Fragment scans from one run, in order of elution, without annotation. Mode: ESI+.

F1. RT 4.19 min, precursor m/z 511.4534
| Product m/z | I(rel) |
| :--- | :--- |
| 263.116 | 387 |
| 343.054 | 433 |
| 349.050 | 257 |
| 361.194 | 277 |
| 383.046 | 339 |
| 389.016 | 342 |
| 405.138 | 302 |
| 409.972 | 270 |
| 423.223 | 594 |
| 449.102 | 377 |
| 465.053 | 450 |
| 467.239 | 1000 |
| 468.176 | 699 |
| 481.155 | 299 |
| 492.064 | 427 |
| 492.340 | 290 |
| 493.167 | 712 |
| 494.121 | 297 |

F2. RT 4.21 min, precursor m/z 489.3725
| Product m/z | I(rel) |
| :--- | :--- |
| 145.043 | 198 |
| 177.065 | 1000 |
| 189.042 | 673 |
| 215.055 | 290 |
| 221.101 | 305 |
| 239.038 | 487 |
| 239.244 | 175 |
| 251.094 | 639 |
| 283.063 | 625 |
| 295.099 | 860 |
| 296.094 | 177 |
| 339.125 | 499 |
| 357.118 | 243 |
| 383.094 | 189 |
| 401.190 | 763 |
| 445.217 | 950 |
| 471.139 | 342 |
| 472.228 | 524 |

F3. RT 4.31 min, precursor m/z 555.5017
| Product m/z | I(rel) |
| :--- | :--- |
| 195.137 | 172 |
| 301.139 | 130 |
| 331.085 | 91 |
| 342.951 | 141 |
| 361.015 | 179 |
| 363.020 | 135 |
| 379.095 | 152 |
| 423.138 | 293 |
| 425.116 | 107 |
| 449.199 | 152 |
| 467.231 | 391 |
| 468.254 | 193 |
| 493.242 | 478 |
| 511.241 | 1000 |
| 512.022 | 125 |
| 520.086 | 268 |
| 536.043 | 204 |
| 537.035 | 116 |

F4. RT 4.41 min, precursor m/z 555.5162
| Product m/z | I(rel) |
| :--- | :--- |
| 195.054 | 283 |
| 242.866 | 247 |
| 261.084 | 387 |
| 345.197 | 253 |
| 349.112 | 242 |
| 361.080 | 432 |
| 363.011 | 360 |
| 449.270 | 286 |
| 454.961 | 247 |
| 467.144 | 246 |
| 471.397 | 263 |
| 494.088 | 235 |
| 511.214 | 1000 |
| 520.128 | 243 |
| 536.195 | 583 |
| 537.140 | 909 |
| 538.081 | 672 |
| 539.028 | 536 |

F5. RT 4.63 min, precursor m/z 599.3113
| Product m/z | I(rel) |
| :--- | :--- |
| 356.959 | 223 |
| 371.035 | 422 |
| 386.061 | 199 |
| 387.052 | 381 |
| 388.051 | 432 |
| 403.080 | 227 |
| 404.057 | 460 |
| 404.973 | 251 |
| 422.022 | 178 |
| 555.208 | 375 |
| 557.228 | 192 |
| 562.032 | 212 |
| 565.707 | 194 |
| 566.006 | 278 |
| 568.035 | 185 |
| 580.037 | 1000 |
| 580.986 | 870 |
| 581.978 | 299 |

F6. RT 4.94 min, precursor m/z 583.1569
| Product m/z | I(rel) |
| :--- | :--- |
| 192.991 | 77 |
| 195.031 | 90 |
| 196.021 | 23 |
| 325.004 | 33 |
| 327.104 | 49 |
| 353.018 | 88 |
| 353.964 | 38 |
| 355.039 | 189 |
| 356.055 | 33 |
| 371.039 | 1000 |
| 372.047 | 176 |
| 372.978 | 45 |
| 387.017 | 30 |
| 389.049 | 104 |
| 547.063 | 26 |
| 564.029 | 26 |
| 564.963 | 118 |
| 565.962 | 27 |

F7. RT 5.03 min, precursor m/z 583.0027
| Product m/z | I(rel) |
| :--- | :--- |
| 193.028 | 62 |
| 195.051 | 97 |
| 325.063 | 22 |
| 343.036 | 37 |
| 353.036 | 49 |
| 354.092 | 23 |
| 355.048 | 182 |
| 356.053 | 43 |
| 371.031 | 1000 |
| 371.958 | 165 |
| 373.022 | 40 |
| 386.987 | 108 |
| 387.974 | 29 |
| 389.006 | 91 |
| 563.067 | 128 |
| 564.039 | 56 |
| 565.024 | 176 |
| 565.998 | 36 |

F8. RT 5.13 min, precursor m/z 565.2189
| Product m/z | I(rel) |
| :--- | :--- |
| 192.989 | 147 |
| 195.034 | 80 |
| 309.011 | 98 |
| 327.039 | 253 |
| 328.042 | 44 |
| 343.053 | 88 |
| 353.019 | 55 |
| 355.030 | 1000 |
| 356.019 | 216 |
| 369.057 | 50 |
| 371.013 | 225 |
| 372.037 | 57 |
| 387.057 | 71 |
| 504.994 | 50 |
| 522.068 | 131 |
| 523.049 | 49 |
| 547.036 | 224 |
| 547.987 | 42 |

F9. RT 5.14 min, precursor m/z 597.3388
| Product m/z | I(rel) |
| :--- | :--- |
| 192.994 | 926 |
| 195.051 | 178 |
| 209.038 | 157 |
| 355.062 | 463 |
| 367.040 | 208 |
| 371.018 | 243 |
| 385.022 | 472 |
| 386.009 | 130 |
| 387.028 | 175 |
| 403.053 | 689 |
| 404.128 | 124 |
| 537.075 | 214 |
| 546.986 | 138 |
| 565.019 | 1000 |
| 565.990 | 311 |
| 578.165 | 171 |
| 579.010 | 298 |
| 580.156 | 120 |

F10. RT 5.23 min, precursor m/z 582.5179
| Product m/z | I(rel) |
| :--- | :--- |
| 195.051 | 371 |
| 297.044 | 182 |
| 299.090 | 149 |
| 315.017 | 162 |
| 324.967 | 223 |
| 327.059 | 131 |
| 343.021 | 372 |
| 344.009 | 140 |
| 371.037 | 948 |
| 372.044 | 159 |
| 387.023 | 656 |
| 388.012 | 127 |
| 389.007 | 1000 |
| 390.040 | 130 |
| 521.091 | 491 |
| 522.064 | 188 |
| 537.052 | 167 |
| 563.078 | 264 |

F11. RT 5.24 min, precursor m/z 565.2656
| Product m/z | I(rel) |
| :--- | :--- |
| 193.041 | 188 |
| 195.012 | 215 |
| 297.102 | 106 |
| 309.062 | 93 |
| 325.026 | 89 |
| 327.063 | 215 |
| 343.022 | 798 |
| 344.030 | 182 |
| 355.050 | 1000 |
| 356.027 | 179 |
| 371.019 | 304 |
| 372.068 | 82 |
| 385.056 | 110 |
| 386.976 | 85 |
| 522.078 | 147 |
| 547.066 | 222 |
| 548.017 | 66 |
| 549.024 | 160 |

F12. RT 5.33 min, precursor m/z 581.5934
| Product m/z | I(rel) |
| :--- | :--- |
| 195.043 | 195 |
| 297.033 | 203 |
| 313.055 | 160 |
| 315.060 | 129 |
| 325.031 | 220 |
| 331.072 | 118 |
| 343.040 | 607 |
| 344.073 | 100 |
| 355.045 | 1000 |
| 356.029 | 270 |
| 371.040 | 211 |
| 387.011 | 573 |
| 503.071 | 107 |
| 521.065 | 670 |
| 522.045 | 125 |
| 537.028 | 99 |
| 562.975 | 650 |
| 564.002 | 102 |

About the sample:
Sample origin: Fungi
Instrument: amaZon X
Preparation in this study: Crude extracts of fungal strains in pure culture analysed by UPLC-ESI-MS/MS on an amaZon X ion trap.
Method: UPLC-ESI-MS/MS, amaZon X
Material: crude extract of pure fungal culture
Setting: root endosphere isolate
Study: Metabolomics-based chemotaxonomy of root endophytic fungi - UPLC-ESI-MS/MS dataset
